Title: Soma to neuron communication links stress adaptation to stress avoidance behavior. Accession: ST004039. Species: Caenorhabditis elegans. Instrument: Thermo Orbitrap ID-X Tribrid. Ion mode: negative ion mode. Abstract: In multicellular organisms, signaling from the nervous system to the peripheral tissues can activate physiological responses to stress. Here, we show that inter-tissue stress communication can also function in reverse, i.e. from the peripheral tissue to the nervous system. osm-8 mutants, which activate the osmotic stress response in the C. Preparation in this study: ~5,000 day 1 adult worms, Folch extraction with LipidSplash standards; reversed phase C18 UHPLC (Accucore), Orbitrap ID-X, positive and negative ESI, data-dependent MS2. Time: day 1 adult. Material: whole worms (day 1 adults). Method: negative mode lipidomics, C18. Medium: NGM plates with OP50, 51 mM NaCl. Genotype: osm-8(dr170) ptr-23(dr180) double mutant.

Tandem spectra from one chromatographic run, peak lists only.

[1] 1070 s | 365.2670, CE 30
59.0138 (21), 76.0059 (13), 185.1588 (16), 283.2633 (100)

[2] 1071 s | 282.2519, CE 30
75.1060 (10), 87.8640 (9), 201.0265 (10), 282.2516 (100)

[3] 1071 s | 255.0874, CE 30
255.1234 (1), 255.1632 (1), 255.1986 (8), 255.2327 (100), 255.2687 (1)

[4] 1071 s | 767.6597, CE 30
100.9336 (100), 101.9341 (29), 158.9758 (78), 159.9766 (27), 229.9165 (21), 237.1473 (20), 506.9060 (22), 596.6943 (26), 635.9231 (22), 725.8312 (25)

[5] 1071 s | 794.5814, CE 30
98.9394 (66), 179.9750 (65), 521.2540 (79), 762.5795 (100)

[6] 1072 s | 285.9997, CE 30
59.0139 (100), 95.8745 (27), 256.1675 (29)

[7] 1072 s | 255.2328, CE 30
59.9742 (1), 255.2327 (100)

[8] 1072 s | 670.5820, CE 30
88.0405 (8), 198.0693 (4), 241.2164 (18), 242.2209 (14), 243.2268 (5), 253.2179 (13), 254.2204 (18), 255.2245 (6), 266.2494 (6), 270.2453 (12), 271.2485 (11), 272.2514 (5), 302.2679 (4), 303.2761 (4), 337.3484 (18), 338.3506 (31), 339.3561 (20), 366.3454 (7), 367.3478 (5), 382.3702 (9), 383.3552 (41), 384.3562 (100), 385.3597 (60), 409.3878 (8), 410.3915 (11), 426.3934 (26), 427.3980 (49), 428.4022 (49), 438.3943 (17), 439.3981 (44), 440.4021 (35), 634.6082 (10), 638.5992 (7), 640.6271 (4), 652.6096 (18)

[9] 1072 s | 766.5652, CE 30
96.9603 (51), 96.9685 (20), 100.9336 (100), 110.8499 (17), 158.9761 (73), 300.0179 (20), 365.2658 (20)

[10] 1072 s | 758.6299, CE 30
88.0043 (4), 89.0244 (7), 121.0293 (8), 281.2480 (17), 295.2639 (17), 309.2800 (100), 310.2837 (7), 448.3219 (3), 466.3275 (9), 636.5919 (5), 668.6245 (7)

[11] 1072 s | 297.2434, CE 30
166.8822 (6), 297.2442 (100)

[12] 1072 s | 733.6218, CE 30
203.7610 (100), 204.0589 (95), 338.0149 (97), 489.2022 (95)

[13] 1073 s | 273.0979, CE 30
59.0140 (100), 75.9557 (38), 85.1085 (38), 87.0090 (50), 113.0605 (46), 199.1933 (40), 213.0776 (77), 273.1001 (84)

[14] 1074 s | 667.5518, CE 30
88.0405 (6), 241.2176 (22), 253.2175 (22), 266.2493 (3), 270.2435 (13), 294.2437 (4), 302.2679 (7), 337.3477 (35), 365.3460 (8), 378.3765 (3), 382.3699 (25), 383.3531 (100), 390.3710 (3), 408.3847 (13), 424.3804 (6), 426.3949 (67), 438.3952 (51), 607.5872 (17), 632.5944 (7), 636.5963 (3), 650.6086 (12)

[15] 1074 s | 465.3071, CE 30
59.0139 (100), 61.9883 (13), 103.7623 (16), 113.6837 (12), 195.5620 (13), 405.2872 (44)

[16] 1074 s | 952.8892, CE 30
228.7733 (11), 246.1906 (11), 668.6224 (100), 669.6248 (21)

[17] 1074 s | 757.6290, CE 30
87.0089 (10), 88.0040 (21), 156.0449 (4), 281.2482 (77), 281.2844 (5), 282.2526 (4), 295.2638 (60), 295.3016 (5), 296.2678 (26), 309.2799 (100), 309.3234 (5), 466.3324 (8), 480.3438 (5), 494.3574 (7)

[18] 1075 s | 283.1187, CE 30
99.0447 (100)

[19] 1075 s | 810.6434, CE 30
141.0169 (100), 177.0720 (5), 426.3959 (5), 668.6212 (27)

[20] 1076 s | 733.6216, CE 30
95.5147 (88), 106.2090 (91), 111.6670 (86), 118.3119 (100), 143.8495 (91)

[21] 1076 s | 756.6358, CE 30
87.0091 (4), 281.2494 (7), 295.2643 (100), 296.2691 (7), 309.2791 (11), 478.3307 (9)

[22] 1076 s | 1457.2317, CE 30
256.6341 (27), 267.2343 (100), 509.4942 (27), 608.2106 (26)

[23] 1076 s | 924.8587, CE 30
99.8897 (30), 281.2486 (63), 668.6185 (100)

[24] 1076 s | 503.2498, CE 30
59.0139 (100), 59.2854 (45), 96.3150 (46), 218.4255 (48), 237.5205 (44)

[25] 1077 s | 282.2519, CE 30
56.9081 (7), 95.0758 (7), 181.9103 (7), 282.2520 (100)

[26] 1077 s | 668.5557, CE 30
88.0406 (5), 241.2170 (21), 253.2170 (24), 270.2439 (11), 302.2699 (8), 337.3475 (38), 365.3441 (8), 378.3734 (4), 382.3682 (23), 383.3532 (100), 384.3566 (6), 390.3731 (6), 408.3849 (10), 424.3798 (7), 426.3949 (64), 427.3987 (4), 438.3950 (50), 439.3978 (3), 608.6004 (9), 632.6033 (7), 636.5992 (5), 650.6063 (7)

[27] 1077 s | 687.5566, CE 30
107.2387 (96), 278.8789 (100), 497.9644 (100), 517.7629 (91)

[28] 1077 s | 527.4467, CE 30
59.0136 (6), 60.9024 (6), 61.9884 (9), 93.9245 (6), 124.9173 (5), 527.4484 (100)

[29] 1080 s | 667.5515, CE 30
121.0281 (18), 312.1744 (23), 398.2916 (19), 607.5910 (100), 608.5954 (73)

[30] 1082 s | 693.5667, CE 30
79.2430 (82), 96.1477 (88), 145.6543 (78), 147.7015 (100)

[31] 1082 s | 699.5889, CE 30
84.2236 (34), 108.2497 (38), 121.0618 (34), 152.6002 (40), 279.3662 (35), 639.6094 (100)

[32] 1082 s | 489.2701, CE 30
59.0139 (100), 61.9880 (34), 87.0087 (31), 119.8683 (34), 146.0033 (31), 208.0538 (34), 272.2179 (28), 371.6743 (33)

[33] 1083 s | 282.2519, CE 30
70.9613 (8), 76.9742 (8), 201.0245 (14), 282.2522 (100)

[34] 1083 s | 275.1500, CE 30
59.0140 (84), 87.0087 (88), 143.0718 (62), 275.1516 (100)

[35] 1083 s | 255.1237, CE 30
168.1368 (80), 255.1239 (100)

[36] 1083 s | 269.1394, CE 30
59.0140 (100)

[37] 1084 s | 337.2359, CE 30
59.0139 (21), 88.1550 (18), 90.7619 (19), 137.6027 (19), 172.9583 (19), 197.5808 (19), 255.2338 (100)

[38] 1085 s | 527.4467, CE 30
61.9885 (11), 99.8673 (7), 185.4819 (6), 224.6101 (7), 256.6501 (7), 527.4468 (100)

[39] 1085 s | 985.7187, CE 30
141.0170 (100), 261.9867 (15), 491.6799 (17), 783.6563 (18), 829.6863 (42)

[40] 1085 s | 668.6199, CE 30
74.4705 (13), 79.5717 (12), 100.9335 (12), 113.4661 (11), 116.6029 (11), 191.3294 (11), 250.5242 (12), 280.6476 (13), 422.6234 (13), 668.6221 (100)
